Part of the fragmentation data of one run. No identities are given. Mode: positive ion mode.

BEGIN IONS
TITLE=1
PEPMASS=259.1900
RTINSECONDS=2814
129.128 41
135.082 5
139.146 3
140.136 7
145.132 4
147.094 100
157.155 6
173.177 6
175.170 16
185.221 13
186.189 8
188.946 5
199.116 4
203.217 12
214.066 8
215.028 12
223.022 3
227.169 18
230.220 9
231.239 16
241.252 58
242.291 12
END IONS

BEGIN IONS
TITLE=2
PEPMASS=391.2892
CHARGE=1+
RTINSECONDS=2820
71.085 13
99.096 7
113.063 37
127.152 4
141.071 21
148.988 100
166.942 15
233.051 32
247.149 5
251.143 8
261.000 25
275.247 4
279.092 78
288.317 5
289.165 23
307.155 6
373.335 11
END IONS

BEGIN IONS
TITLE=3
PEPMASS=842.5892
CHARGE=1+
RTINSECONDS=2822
420.237 22
487.477 26
503.289 17
543.243 24
558.492 22
566.243 21
569.237 27
571.554 25
585.587 42
586.831 52
587.623 68
588.554 27
599.651 24
607.548 24
666.071 17
729.377 24
730.809 53
743.450 26
757.818 78
787.474 26
796.771 17
798.328 34
804.010 29
805.866 26
824.385 100
825.154 76
826.264 23
836.534 25
END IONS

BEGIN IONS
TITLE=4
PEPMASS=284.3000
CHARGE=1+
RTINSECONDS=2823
112.125 3
133.030 3
138.113 3
144.114 3
158.158 38
172.183 5
178.213 4
206.069 4
214.263 6
222.977 11
223.969 6
225.202 6
239.227 9
242.184 4
248.293 6
249.236 39
256.245 40
266.314 35
267.225 100
END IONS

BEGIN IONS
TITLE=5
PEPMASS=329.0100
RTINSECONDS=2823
98.985 100
174.994 11
176.991 5
195.038 9
268.266 13
END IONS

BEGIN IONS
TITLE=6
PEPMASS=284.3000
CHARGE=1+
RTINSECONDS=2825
98.117 3
102.118 4
125.098 4
127.105 4
130.144 5
137.106 6
138.122 9
142.128 8
158.150 77
165.182 4
170.185 7
171.150 5
172.162 6
177.113 5
178.115 6
179.130 4
185.919 3
200.218 5
223.058 17
224.186 8
228.049 9
239.262 20
242.119 7
248.262 5
256.281 50
267.328 100
END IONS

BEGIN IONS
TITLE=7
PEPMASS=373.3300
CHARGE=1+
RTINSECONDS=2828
111.138 4
112.132 4
113.050 3
129.023 22
130.018 20
130.982 14
147.055 20
148.110 19
149.061 15
241.278 12
242.193 24
243.223 24
259.160 20
260.169 74
261.170 100
313.077 4
355.371 20
356.243 4
357.128 50
END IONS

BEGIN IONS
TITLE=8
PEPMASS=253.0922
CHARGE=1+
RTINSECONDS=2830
121.147 4
135.157 3
147.136 5
153.115 4
155.108 8
159.100 4
174.950 15
177.004 19
179.155 7
183.107 4
193.045 42
195.158 28
196.220 5
197.219 22
207.200 6
211.152 52
217.242 12
222.792 10
225.179 8
235.204 100
END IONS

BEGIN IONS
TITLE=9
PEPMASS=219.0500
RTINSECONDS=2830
95.050 4
105.046 5
141.002 45
219.050 100
END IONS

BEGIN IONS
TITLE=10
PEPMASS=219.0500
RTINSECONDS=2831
141.052 100
149.166 14
159.013 5
163.177 13
173.167 10
201.116 25
203.174 7
END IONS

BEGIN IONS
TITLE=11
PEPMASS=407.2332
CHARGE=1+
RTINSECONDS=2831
95.953 5
108.978 8
111.118 100
120.087 5
121.987 5
136.974 91
164.970 10
182.980 30
184.099 6
207.263 6
243.166 5
248.913 5
263.936 5
384.331 5
END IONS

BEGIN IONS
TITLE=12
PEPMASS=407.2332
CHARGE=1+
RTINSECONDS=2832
182.855 15
276.974 24
295.056 100
389.268 10
END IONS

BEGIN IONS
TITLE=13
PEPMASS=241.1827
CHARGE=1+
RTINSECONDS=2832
95.087 83
101.061 80
107.086 45
109.102 78
111.045 63
114.904 53
121.102 78
123.118 86
135.118 54
143.087 57
149.134 56
157.103 71
159.083 54
161.190 34
195.152 100
210.980 38
END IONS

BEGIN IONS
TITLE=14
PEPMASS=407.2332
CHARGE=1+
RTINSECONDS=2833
111.044 10
182.905 14
239.265 4
249.100 4
277.005 24
295.025 100
389.366 9
END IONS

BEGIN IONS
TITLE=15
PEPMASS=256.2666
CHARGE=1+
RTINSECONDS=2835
102.140 7
109.139 9
111.030 10
116.098 22
126.060 8
127.015 14
128.139 11
129.045 8
130.979 8
136.098 8
137.054 8
157.019 12
158.129 7
163.194 8
168.081 14
172.178 23
173.212 19
180.120 21
181.101 10
182.942 10
196.161 21
197.113 7
199.188 12
220.244 17
221.274 16
238.277 100
239.214 40
241.138 17
END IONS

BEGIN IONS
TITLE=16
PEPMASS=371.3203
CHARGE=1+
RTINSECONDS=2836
111.087 5
129.029 34
147.000 27
241.144 24
259.123 100
328.984 4
355.082 5
END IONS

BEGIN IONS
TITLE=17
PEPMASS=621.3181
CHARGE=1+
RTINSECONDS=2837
147.119 3
159.082 4
193.043 3
213.166 4
215.145 10
223.054 12
231.081 1
241.065 1
241.198 2
243.177 4
245.000 2
271.209 19
279.118 21
295.113 1
297.130 1
335.181 14
377.096 3
397.064 2
433.159 23
453.128 14
509.191 35
565.254 6
621.317 100
END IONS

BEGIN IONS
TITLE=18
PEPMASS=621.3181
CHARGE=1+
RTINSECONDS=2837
215.093 4
241.141 7
271.170 15
279.094 5
335.126 18
433.155 14
453.085 5
509.197 44
565.209 100
END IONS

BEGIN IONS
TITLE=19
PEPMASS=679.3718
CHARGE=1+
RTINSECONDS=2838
184.042 7
321.293 13
365.267 9
412.035 9
426.266 7
427.834 8
433.289 11
455.164 20
515.226 13
519.611 8
524.881 9
533.311 12
547.477 10
553.377 11
560.842 7
577.377 8
594.550 24
597.369 12
618.383 10
623.450 7
629.460 10
635.607 12
637.769 12
649.153 13
659.130 18
660.439 17
661.576 68
662.455 100
END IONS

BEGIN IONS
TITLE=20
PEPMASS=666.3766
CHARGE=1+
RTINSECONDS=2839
147.118 4
215.146 8
223.054 18
271.209 12
279.117 22
335.180 10
377.096 4
433.159 28
453.128 21
509.191 54
565.255 6
621.317 100
END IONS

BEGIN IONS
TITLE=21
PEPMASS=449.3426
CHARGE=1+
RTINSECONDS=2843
109.119 7
177.040 8
178.175 5
178.977 9
235.236 6
289.207 9
290.115 5
291.077 5
313.245 6
333.216 8
337.097 12
343.112 6
351.257 6
356.670 9
361.045 5
363.167 7
364.047 5
365.338 9
385.955 6
407.339 8
413.464 9
430.443 12
431.425 100
432.311 30
433.108 14
438.416 6
440.476 5
441.213 8
END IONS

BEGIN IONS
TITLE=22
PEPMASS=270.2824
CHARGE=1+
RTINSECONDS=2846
71.088 4
158.099 100
159.125 4
198.155 3
206.171 5
210.137 10
224.154 4
228.154 6
235.120 3
252.157 32
253.126 17
END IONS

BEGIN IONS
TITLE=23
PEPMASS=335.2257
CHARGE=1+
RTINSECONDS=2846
105.025 27
109.102 44
149.025 100
159.177 33
164.967 36
195.210 36
198.827 30
243.178 65
271.206 39
319.153 29
END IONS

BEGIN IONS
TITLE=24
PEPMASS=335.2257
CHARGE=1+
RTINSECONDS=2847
85.121 9
149.008 82
153.919 6
165.114 10
169.156 10
177.085 8
195.036 28
205.162 85
223.119 100
229.161 6
233.146 27
243.219 30
251.220 8
253.221 14
254.179 11
261.183 15
265.193 8
271.203 25
277.122 11
279.100 26
281.174 7
290.209 11
293.151 18
300.350 8
305.180 10
315.217 11
317.209 62
318.278 21
END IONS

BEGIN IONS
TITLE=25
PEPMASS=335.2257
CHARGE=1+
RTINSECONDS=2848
149.010 49
151.164 5
163.147 6
177.165 8
183.105 6
195.172 15
204.182 5
205.160 100
218.134 12
223.105 70
233.208 31
243.259 14
249.184 9
251.250 8
260.026 5
261.163 18
271.247 12
273.132 6
274.271 5
279.263 41
280.135 5
289.310 12
293.327 8
299.293 15
300.148 7
307.335 7
318.318 18
326.375 7
END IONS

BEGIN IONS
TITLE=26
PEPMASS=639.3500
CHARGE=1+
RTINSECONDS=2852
334.013 5
398.680 4
407.221 4
425.432 5
433.157 21
481.693 8
527.392 5
554.382 4
579.207 5
581.420 4
583.235 100
584.432 4
594.756 7
596.483 6
600.426 3
603.378 5
604.044 6
620.199 4
621.423 24
622.375 71
622.981 5
END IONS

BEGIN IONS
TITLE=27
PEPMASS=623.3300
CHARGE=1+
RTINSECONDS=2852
117.011 1
147.118 3
148.121 2
153.968 1
168.202 1
215.145 1
245.000 2
245.735 1
250.048 1
265.316 1
272.213 2
273.215 1
279.116 1
361.097 1
377.091 1
378.096 1
389.053 1
393.746 1
417.163 2
425.890 1
433.158 9
434.161 16
435.164 11
444.355 1
508.696 1
511.198 2
528.387 1
623.323 100
END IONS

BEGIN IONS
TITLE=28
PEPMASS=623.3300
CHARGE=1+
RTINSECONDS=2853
241.223 4
242.247 4
243.185 3
271.280 4
272.249 6
273.225 6
280.103 4
335.220 6
336.226 10
337.290 6
361.161 6
379.123 3
417.184 36
433.232 11
434.180 13
435.242 10
455.326 4
509.264 4
510.244 20
511.218 29
563.602 3
566.317 27
567.321 100
605.563 7
614.370 4
END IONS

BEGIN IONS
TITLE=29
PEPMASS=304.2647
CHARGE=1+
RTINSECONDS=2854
125.084 1
213.953 1
304.264 100
END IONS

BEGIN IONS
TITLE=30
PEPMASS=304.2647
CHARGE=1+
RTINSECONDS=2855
135.087 16
137.167 7
187.153 6
192.167 7
223.035 11
227.220 30
241.106 9
242.091 9
254.050 4
260.227 23
284.046 12
286.217 100
287.255 49
295.794 33
END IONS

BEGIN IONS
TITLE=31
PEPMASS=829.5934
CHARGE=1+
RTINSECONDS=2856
203.156 9
219.168 100
309.297 10
521.566 8
550.597 11
551.593 7
552.590 11
558.675 8
571.505 10
572.551 20
573.627 79
574.541 21
579.729 7
587.563 8
635.415 7
638.276 8
693.285 8
717.583 7
727.512 9
744.403 18
750.653 8
767.918 8
769.123 8
770.312 10
798.897 7
811.052 21
811.994 20
812.827 18
END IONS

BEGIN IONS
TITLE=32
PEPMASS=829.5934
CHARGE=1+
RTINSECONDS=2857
203.103 11
219.154 95
470.434 8
495.551 9
545.899 24
551.573 33
557.880 11
572.612 14
573.615 100
574.588 39
599.646 10
696.647 13
744.193 7
745.294 16
750.372 10
753.104 14
754.137 16
771.642 12
785.003 18
785.720 8
786.743 13
792.139 10
803.848 15
810.964 20
811.603 24
812.649 40
813.334 22
820.930 12
END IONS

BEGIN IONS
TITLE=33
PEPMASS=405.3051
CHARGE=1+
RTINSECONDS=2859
95.023 8
99.131 16
113.129 23
127.089 27
148.988 18
152.991 10
173.171 8
233.226 11
247.104 10
251.273 7
261.167 27
265.250 23
275.162 8
277.266 10
279.085 42
285.235 10
289.293 14
307.222 10
319.894 11
322.139 10
345.029 22
347.293 18
349.113 8
377.383 9
387.276 66
388.397 15
395.973 8
405.301 100
END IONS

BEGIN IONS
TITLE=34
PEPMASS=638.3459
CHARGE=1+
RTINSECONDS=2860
393.092 9
394.098 6
525.186 10
526.189 20
581.248 13
582.252 100
END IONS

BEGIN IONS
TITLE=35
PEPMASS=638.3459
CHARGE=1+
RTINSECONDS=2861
526.267 3
581.291 11
582.269 100
620.320 5
621.369 40
END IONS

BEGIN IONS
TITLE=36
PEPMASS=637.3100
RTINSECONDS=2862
393.091 6
525.185 19
581.249 100
637.312 35
END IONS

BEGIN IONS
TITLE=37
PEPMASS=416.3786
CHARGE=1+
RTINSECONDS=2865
141.117 3
147.056 5
275.070 3
283.283 4
297.324 7
353.241 4
357.350 9
360.982 12
370.446 7
371.369 100
372.678 6
387.174 5
398.391 35
399.310 29
407.425 7
416.380 22
END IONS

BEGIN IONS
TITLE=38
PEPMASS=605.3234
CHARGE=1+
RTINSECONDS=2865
121.102 6
147.022 3
147.118 8
159.022 4
159.082 17
187.113 3
193.043 10
197.135 7
213.166 15
215.085 4
215.145 39
223.054 32
225.069 4
241.064 11
243.177 16
271.208 86
279.117 100
281.132 3
297.127 15
305.036 5
335.180 37
343.089 13
361.099 7
417.160 3
493.195 6
605.321 16
END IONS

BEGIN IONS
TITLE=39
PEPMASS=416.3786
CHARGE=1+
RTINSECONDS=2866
165.059 4
257.223 3
259.227 4
263.246 5
283.255 4
295.144 3
297.262 9
305.068 4
311.344 3
329.160 5
353.380 6
361.193 12
370.406 7
371.349 100
372.981 7
374.385 3
381.119 4
388.814 3
398.298 28
399.284 40
399.937 5
407.249 11
END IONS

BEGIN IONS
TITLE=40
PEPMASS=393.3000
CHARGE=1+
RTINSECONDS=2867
109.095 10
113.139 24
140.973 19
149.089 57
150.010 54
151.065 23
154.993 84
167.039 17
168.126 13
169.088 24
183.192 15
191.109 11
239.201 41
261.269 9
280.249 37
281.151 96
295.225 10
333.141 15
335.293 13
337.052 13
340.814 10
344.421 11
347.424 12
350.321 9
352.090 11
375.399 100
376.125 30
385.258 13
END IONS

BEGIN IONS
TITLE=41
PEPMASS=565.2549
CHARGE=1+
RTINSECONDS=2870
215.128 4
241.234 5
271.309 9
279.123 5
281.330 8
309.333 10
335.215 18
453.234 10
505.356 5
509.174 100
509.790 8
547.586 16
548.363 6
END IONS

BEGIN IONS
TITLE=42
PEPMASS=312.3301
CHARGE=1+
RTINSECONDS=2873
123.074 27
124.108 10
125.156 9
130.001 7
149.154 11
151.163 16
177.958 7
180.190 14
183.164 15
200.228 52
223.122 24
228.158 12
230.219 11
236.242 11
242.248 16
252.180 9
253.238 8
256.274 17
257.282 14
266.078 14
267.313 13
269.161 20
276.260 15
282.351 13
284.207 8
288.980 9
294.242 100
295.237 72
END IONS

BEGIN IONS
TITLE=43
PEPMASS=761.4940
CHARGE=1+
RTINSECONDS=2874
184.104 6
203.178 4
219.166 100
400.691 4
431.154 5
500.970 3
505.267 7
506.216 4
520.296 4
576.387 7
631.979 6
632.580 5
659.798 3
683.701 5
688.474 20
703.460 6
709.553 5
716.472 4
742.198 3
743.257 9
744.455 21
752.750 6
END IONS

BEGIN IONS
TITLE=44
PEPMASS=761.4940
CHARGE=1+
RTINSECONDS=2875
184.075 11
219.125 100
281.077 4
464.208 3
505.320 4
506.212 7
576.549 7
589.190 4
632.435 6
687.520 3
688.483 11
717.099 4
718.278 6
732.791 7
743.164 4
743.854 13
744.637 22
END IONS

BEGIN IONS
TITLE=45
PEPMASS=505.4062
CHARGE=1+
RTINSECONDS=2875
108.045 100
109.049 11
171.933 6
282.868 6
482.277 7
END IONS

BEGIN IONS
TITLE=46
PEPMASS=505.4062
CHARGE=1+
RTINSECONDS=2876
123.037 6
129.128 8
227.232 7
311.294 5
337.358 6
377.124 7
384.240 6
387.121 5
402.185 7
417.447 16
441.110 7
442.429 8
445.319 19
447.531 10
448.291 8
449.432 8
451.465 6
462.486 6
464.021 5
469.215 10
470.471 6
474.333 9
487.518 100
488.413 77
489.210 5
493.765 7
496.864 46
497.551 9
END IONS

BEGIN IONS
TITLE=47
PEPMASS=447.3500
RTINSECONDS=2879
99.121 19
141.128 58
148.903 11
167.004 5
279.212 6
287.855 3
289.136 100
307.267 35
335.174 22
343.122 3
387.267 4
401.447 4
402.494 6
411.236 5
412.212 4
427.418 3
429.437 29
431.237 13
END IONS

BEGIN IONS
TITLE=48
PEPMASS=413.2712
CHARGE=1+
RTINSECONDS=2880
171.116 6
185.193 4
255.163 4
273.173 4
301.111 100
302.270 6
329.162 5
341.152 4
353.256 7
395.330 18
396.408 5
END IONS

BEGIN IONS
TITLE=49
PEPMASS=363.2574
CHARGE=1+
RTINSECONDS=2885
133.110 9
149.052 27
150.023 4
169.014 5
181.134 4
189.197 4
195.155 39
233.267 8
247.121 100
251.051 7
257.249 8
265.184 23
275.900 3
279.067 4
280.989 7
287.021 3
289.190 4
301.265 6
303.344 4
304.217 6
307.256 17
318.299 6
322.333 3
335.255 4
342.977 5
345.258 70
346.293 10
354.925 6
END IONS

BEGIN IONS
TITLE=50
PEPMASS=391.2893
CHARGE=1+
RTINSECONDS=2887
113.117 27
141.187 8
148.962 100
167.079 25
195.174 3
233.087 15
247.175 4
261.105 24
275.269 4
279.127 97
289.136 11
373.310 7
END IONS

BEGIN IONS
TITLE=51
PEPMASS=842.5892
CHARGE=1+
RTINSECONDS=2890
347.265 18
500.531 14
529.389 18
559.409 23
571.518 23
572.467 25
584.673 14
585.455 34
586.604 36
587.625 39
600.571 20
601.545 15
634.198 18
654.613 15
699.331 18
703.544 17
728.630 21
755.751 19
757.472 23
780.464 25
782.170 27
784.583 25
787.935 16
812.915 19
822.311 25
824.307 100
825.860 74
833.048 27
END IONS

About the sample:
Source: Mus musculus
Mass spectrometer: LTQ Orbitrap Velos
Preparation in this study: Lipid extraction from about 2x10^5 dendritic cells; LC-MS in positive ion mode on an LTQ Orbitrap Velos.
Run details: method: lipidomics, positive mode, LTQ Orbitrap Velos; time: 8 h; treatment: West Nile virus wild type (WNV-NY); material: dendritic cells
Data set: Mouse dendritic cell lipidome response to wild-type West Nile virus (WNV-NY)
